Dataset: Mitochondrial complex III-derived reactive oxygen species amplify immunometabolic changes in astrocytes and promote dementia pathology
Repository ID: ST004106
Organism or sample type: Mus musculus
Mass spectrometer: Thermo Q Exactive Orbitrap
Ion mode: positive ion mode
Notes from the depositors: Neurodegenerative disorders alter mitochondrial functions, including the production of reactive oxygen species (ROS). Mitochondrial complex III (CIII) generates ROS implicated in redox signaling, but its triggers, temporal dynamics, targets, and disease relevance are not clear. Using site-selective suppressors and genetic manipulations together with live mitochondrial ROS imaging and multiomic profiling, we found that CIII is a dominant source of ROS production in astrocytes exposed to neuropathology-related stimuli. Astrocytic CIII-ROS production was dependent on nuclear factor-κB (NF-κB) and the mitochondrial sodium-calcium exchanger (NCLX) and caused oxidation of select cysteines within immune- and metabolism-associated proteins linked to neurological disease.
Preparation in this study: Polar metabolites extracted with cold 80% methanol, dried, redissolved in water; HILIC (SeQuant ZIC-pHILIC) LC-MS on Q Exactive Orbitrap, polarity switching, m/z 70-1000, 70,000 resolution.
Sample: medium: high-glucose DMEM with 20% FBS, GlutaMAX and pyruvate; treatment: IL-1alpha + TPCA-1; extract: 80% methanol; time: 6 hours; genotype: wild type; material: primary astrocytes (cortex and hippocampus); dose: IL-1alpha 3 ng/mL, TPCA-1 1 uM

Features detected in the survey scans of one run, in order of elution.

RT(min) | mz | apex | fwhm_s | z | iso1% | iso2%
10.56 | 205.129 | 1.8e5 | 6 | - | - | -
10.56 | 151.047 | 1.7e5 | 7 | - | - | -
10.56 | 84.041 | 9.9e4 | 12 | - | - | -
10.56 | 133.057 | 7.8e4 | 15 | - | - | -
10.60 | 86.060 | 3.1e5 | 15 | - | - | -
10.60 | 87.044 | 2.5e5 | 8 | - | - | -
10.60 | 79.450 | 2.1e5 | 12 | - | - | -
10.60 | 876.069 | 1.9e5 | 24 | - | - | -
10.62 | 874.072 | 2.6e5 | 8 | - | - | -
10.62 | 152.983 | 2.3e5 | 29 | - | - | -
10.62 | 332.094 | 1.6e5 | 7 | - | - | -
10.62 | 80.049 | 1.3e5 | 14 | - | - | -
10.64 | 294.118 | 3.0e5 | 13 | - | - | -
10.64 | 311.116 | 2.7e5 | 16 | - | - | -
10.64 | 418.552 | 1.6e5 | 8 | - | - | -
10.64 | 557.051 | 1.5e5 | 11 | - | - | -
10.64 | 324.184 | 1.4e5 | 7 | - | - | -
10.64 | 316.981 | 9.4e4 | 5 | - | - | -
10.66 | 110.060 | 2.5e5 | 60 | - | - | -
10.66 | 258.117 | 1.2e5 | 12 | - | - | -
10.66 | 608.058 | 9.4e4 | 5 | - | - | -
10.66 | 877.067 | 9.0e4 | 6 | 1 | 57 | -
10.66 | 718.022 | 5.7e4 | 11 | - | - | -
10.68 | 198.004 | 1.7e5 | 27 | - | - | -
10.68 | 479.557 | 1.0e5 | 5 | - | - | -
10.68 | 189.030 | 1.0e5 | 28 | - | - | -
10.70 | 302.070 | 1.2e5 | 6 | - | - | -
10.70 | 149.077 | 9.3e4 | 11 | - | - | -
10.70 | 135.055 | 6.3e4 | 8 | - | - | -
10.72 | 364.059 | 9.6e4 | 9 | - | - | -
10.72 | 136.075 | 9.0e4 | 20 | - | - | -
10.72 | 158.096 | 6.8e4 | 7 | - | - | -
10.72 | 553.557 | 6.3e4 | 11 | - | - | -
10.74 | 182.032 | 3.1e5 | 28 | - | - | -
10.74 | 168.043 | 2.1e5 | 12 | - | - | -
10.74 | 142.050 | 8.5e4 | 24 | - | - | -
10.74 | 211.012 | 8.0e4 | 12 | - | - | -
10.74 | 120.081 | 7.1e4 | 25 | - | - | -
10.74 | 111.044 | 6.2e4 | 20 | - | - | -
10.74 | 97.076 | 6.1e4 | 6 | - | - | -
10.74 | 300.118 | 5.5e4 | 15 | - | - | -
10.74 | 98.060 | 5.4e4 | 7 | - | - | -
10.76 | 182.081 | 2.0e5 | 22 | - | - | -
10.76 | 116.034 | 1.6e5 | 11 | - | - | -
10.76 | 162.112 | 1.0e5 | 24 | - | - | -
10.76 | 204.123 | 8.1e4 | 18 | - | - | -
10.76 | 195.010 | 6.6e4 | 15 | - | - | -
10.76 | 361.152 | 5.4e4 | 18 | - | - | -
10.76 | 90.091 | 3.3e4 | 11 | - | - | -
10.78 | 87.055 | 1.7e5 | 12 | - | - | -
10.78 | 371.550 | 1.5e5 | 8 | - | - | -
10.78 | 686.592 | 1.1e5 | 5 | - | - | -
10.78 | 80.948 | 1.1e5 | 8 | - | - | -
10.78 | 564.036 | 9.5e4 | 4 | - | - | -
10.78 | 145.049 | 9.1e4 | 19 | - | - | -
10.78 | 157.060 | 9.1e4 | 7 | - | - | -
10.78 | 198.097 | 8.2e4 | 15 | - | - | -
10.78 | 325.112 | 8.2e4 | 6 | - | - | -
10.78 | 200.962 | 7.8e4 | 11 | - | - | -
10.78 | 192.065 | 6.4e4 | 11 | - | - | -
10.78 | 94.052 | 6.1e4 | 14 | - | - | -
10.78 | 122.070 | 5.9e4 | 11 | - | - | -
10.80 | 542.067 | 2.1e5 | 11 | - | - | -
10.80 | 201.053 | 1.8e5 | 9 | - | - | -
10.80 | 180.061 | 1.7e5 | 7 | - | - | -
10.80 | 708.077 | 1.2e5 | 8 | - | - | -
10.80 | 73.788 | 8.2e4 | 15 | - | - | -
10.80 | 253.085 | 8.1e4 | 11 | - | - | -
10.80 | 384.548 | 7.4e4 | 7 | - | - | -
10.82 | 451.073 | 4.2e5 | 11 | 2 | 49 | -
10.82 | 675.100 | 3.6e5 | 8 | 2 | 88 | -
10.82 | 254.069 | 2.6e5 | 17 | - | - | -
10.82 | 288.105 | 2.5e5 | 13 | - | - | -
10.82 | 73.789 | 2.1e5 | 12 | - | - | -
10.82 | 253.111 | 1.9e5 | 12 | - | - | -
10.82 | 166.051 | 1.9e5 | 17 | - | - | -
10.82 | 130.061 | 1.8e5 | 8 | - | - | -
10.82 | 350.101 | 1.6e5 | 11 | - | - | -
10.82 | 145.061 | 1.4e5 | 13 | - | - | -
10.82 | 184.030 | 1.3e5 | 18 | - | - | -
10.82 | 105.074 | 1.1e5 | 30 | - | - | -
10.82 | 343.546 | 1.1e5 | 8 | - | - | -
10.82 | 119.058 | 1.1e5 | 11 | - | - | -
10.82 | 181.108 | 1.0e5 | 6 | - | - | -
10.82 | 322.106 | 9.4e4 | 11 | - | - | -
10.82 | 782.629 | 9.2e4 | 7 | 2 | 106 | -
10.82 | 265.069 | 7.9e4 | 12 | - | - | -
10.82 | 89.060 | 6.7e4 | 20 | - | - | -
10.82 | 128.107 | 6.6e4 | 13 | - | - | -
10.82 | 363.046 | 4.3e4 | 7 | - | - | -
10.84 | 360.149 | 3.9e5 | 21 | - | - | -
10.84 | 199.056 | 3.4e5 | 11 | - | - | -
10.84 | 249.095 | 3.3e5 | 12 | - | - | -
10.84 | 155.042 | 3.2e5 | 14 | - | - | -
10.84 | 390.049 | 2.8e5 | 8 | - | - | -
10.84 | 210.087 | 2.2e5 | 12 | - | - | -
10.84 | 233.113 | 2.1e5 | 21 | - | - | -
10.84 | 106.045 | 2.0e5 | 12 | - | - | -
10.84 | 558.601 | 2.0e5 | 6 | - | - | -
10.84 | 320.091 | 1.9e5 | 11 | - | - | -
